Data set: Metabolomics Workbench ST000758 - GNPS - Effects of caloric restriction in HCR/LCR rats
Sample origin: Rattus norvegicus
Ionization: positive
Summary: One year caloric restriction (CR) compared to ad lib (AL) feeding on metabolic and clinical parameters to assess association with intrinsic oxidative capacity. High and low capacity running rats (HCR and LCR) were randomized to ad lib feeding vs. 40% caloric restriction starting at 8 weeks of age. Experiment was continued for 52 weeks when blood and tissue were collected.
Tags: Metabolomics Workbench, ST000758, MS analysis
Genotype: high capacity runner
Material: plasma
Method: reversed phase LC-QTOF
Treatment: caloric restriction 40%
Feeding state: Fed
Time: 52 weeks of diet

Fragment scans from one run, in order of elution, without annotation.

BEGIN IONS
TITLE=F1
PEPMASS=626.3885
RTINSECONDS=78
104.1081 7
184.0737 12
510.2767 5
550.3237 9
566.3082 4
568.3361 100
626.3874 9
END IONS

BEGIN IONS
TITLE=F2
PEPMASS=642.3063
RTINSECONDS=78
104.1067 3
343.1945 10
463.1838 2
479.1828 4
523.2142 4
526.2605 12
530.7393 1
544.3503 2
582.2844 28
642.3056 100
END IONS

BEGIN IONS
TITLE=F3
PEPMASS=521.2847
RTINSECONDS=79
86.0978 4
104.1080 20
105.1111 5
124.9999 6
184.0735 100
185.0764 31
338.2768 4
503.3318 44
519.6762 5
END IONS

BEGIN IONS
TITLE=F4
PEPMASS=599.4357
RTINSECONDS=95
104.1074 19
496.3360 9
497.3358 8
498.3402 10
515.3156 2
518.3228 2
526.1807 6
539.2920 2
582.2501 6
599.4390 100
END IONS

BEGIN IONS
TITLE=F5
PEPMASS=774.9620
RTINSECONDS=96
459.2428 89
496.3456 85
518.3169 59
518.3271 94
519.3185 71
520.3113 83
527.3074 99
534.2869 52
535.3058 100
715.2693 69
END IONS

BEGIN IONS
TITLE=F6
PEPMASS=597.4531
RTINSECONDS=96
104.1070 4
184.0714 13
478.3293 8
479.2616 3
496.3395 100
535.2880 15
END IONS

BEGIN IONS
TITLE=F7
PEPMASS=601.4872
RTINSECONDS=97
89.0601 14
133.0860 31
134.0893 12
177.1112 18
178.1155 9
221.1373 6
372.2367 5
415.2518 66
416.2578 100
584.4476 21
END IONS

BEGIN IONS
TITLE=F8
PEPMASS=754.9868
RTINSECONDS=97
104.1084 7
184.0720 8
459.2448 21
478.3311 11
496.3381 73
518.3199 81
599.4501 2
752.5892 2
754.9930 100
END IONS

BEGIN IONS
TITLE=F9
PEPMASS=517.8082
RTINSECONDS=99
104.1077 11
146.9818 5
313.2689 7
313.2854 3
459.2477 100
478.3186 7
517.8110 38
END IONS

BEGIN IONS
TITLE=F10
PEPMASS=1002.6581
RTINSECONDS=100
478.3300 1
496.3379 6
510.3554 1
518.3215 2
754.9852 1
910.5285 1
924.5443 1
991.6694 12
999.6004 1
1002.6530 100
END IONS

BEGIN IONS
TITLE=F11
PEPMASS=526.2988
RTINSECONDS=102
104.1055 25
133.0888 19
184.0756 14
262.0888 11
327.1981 82
459.2454 20
475.2213 10
509.3955 21
518.3251 23
526.3005 100
END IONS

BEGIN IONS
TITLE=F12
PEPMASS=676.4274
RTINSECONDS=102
184.0722 19
203.0085 3
262.0786 5
502.3466 3
513.1874 17
518.3183 5
573.1985 3
616.1694 7
616.2877 66
676.4194 100
END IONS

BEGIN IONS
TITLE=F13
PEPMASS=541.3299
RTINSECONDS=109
104.1071 9
321.2061 3
339.2873 5
457.1996 8
475.2111 3
501.2262 3
504.2720 4
504.3445 20
511.7912 6
541.3268 100
END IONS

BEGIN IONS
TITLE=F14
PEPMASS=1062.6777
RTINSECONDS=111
104.1074 2
522.3533 16
523.3589 4
544.3535 2
782.3865 5
802.0076 4
1002.5678 2
1018.6118 2
1044.6289 3
1062.6720 100
END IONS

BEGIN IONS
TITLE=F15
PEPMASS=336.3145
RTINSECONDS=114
89.0605 28
133.0851 9
151.0964 100
301.2851 4
319.2859 44
336.3162 37
END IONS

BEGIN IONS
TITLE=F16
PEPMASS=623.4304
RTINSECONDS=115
184.0741 22
185.0747 4
343.1953 100
361.2011 5
522.3622 7
END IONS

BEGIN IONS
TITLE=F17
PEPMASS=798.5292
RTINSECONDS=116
458.2982 4
459.2502 10
475.2106 4
516.3645 4
517.3589 7
517.3715 6
518.2478 14
518.3209 86
532.3433 5
798.5285 100
END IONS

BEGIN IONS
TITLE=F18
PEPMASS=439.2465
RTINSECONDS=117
319.1946 100
337.2023 35
379.2168 22
439.2450 14
END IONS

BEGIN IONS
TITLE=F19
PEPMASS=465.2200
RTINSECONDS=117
119.0872 12
197.0735 11
220.1234 27
223.1485 9
235.1477 100
237.1631 22
281.1102 8
313.1371 14
331.1476 53
465.2161 14
END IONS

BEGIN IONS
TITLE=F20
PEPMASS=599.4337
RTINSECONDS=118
219.1725 7
319.1936 100
337.2052 24
364.1884 6
435.1689 4
470.2280 9
512.3548 6
526.2930 11
599.4313 69
END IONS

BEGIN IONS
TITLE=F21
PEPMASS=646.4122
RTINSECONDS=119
184.0725 22
463.2973 1
463.3418 1
530.2882 2
586.2589 1
586.2847 2
586.3174 3
608.3287 2
644.3514 1
646.4057 100
END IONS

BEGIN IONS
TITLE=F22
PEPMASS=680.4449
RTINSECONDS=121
184.0735 17
529.3164 4
532.3544 5
540.3181 19
548.3705 3
620.3264 11
620.3458 6
644.3286 4
663.4468 9
680.4460 100
END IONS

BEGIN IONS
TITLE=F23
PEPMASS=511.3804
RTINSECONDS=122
86.0972 4
104.1081 23
105.1110 6
124.9990 7
184.0732 100
185.0758 29
328.2932 6
493.3472 50
509.7196 5
END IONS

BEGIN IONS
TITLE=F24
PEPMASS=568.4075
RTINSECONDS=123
184.0728 10
492.3475 4
510.3542 100
568.4062 13
END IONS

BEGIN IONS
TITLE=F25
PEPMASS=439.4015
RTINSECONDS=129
89.0607 17
90.0643 4
133.0863 27
134.0889 9
151.0973 3
177.1123 7
178.1189 4
239.1490 100
240.1523 76
422.3552 81
END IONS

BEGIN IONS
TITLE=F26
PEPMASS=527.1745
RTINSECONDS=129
184.0747 8
186.0799 7
224.0548 7
327.2013 15
328.2039 11
398.0608 7
454.1262 20
471.1106 22
510.1899 100
527.1714 80
END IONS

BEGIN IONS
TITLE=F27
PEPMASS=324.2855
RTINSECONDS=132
81.0713 39
147.0799 69
307.2703 100
END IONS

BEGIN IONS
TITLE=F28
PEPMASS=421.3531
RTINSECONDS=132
133.0878 30
239.1495 52
256.9999 25
275.0127 26
321.1448 23
361.2214 100
361.2809 20
379.2386 43
404.3384 21
421.3593 62
END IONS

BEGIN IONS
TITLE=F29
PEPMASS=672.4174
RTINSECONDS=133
133.0854 24
177.1127 16
184.0734 19
295.1947 18
296.1981 14
313.2054 14
459.2793 100
543.8454 26
552.4360 45
672.4222 77
END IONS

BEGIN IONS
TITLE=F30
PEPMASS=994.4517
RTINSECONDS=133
377.0898 24
433.1534 59
489.2152 100
506.2400 35
865.3004 18
921.3672 9
977.4194 24
994.4473 56
END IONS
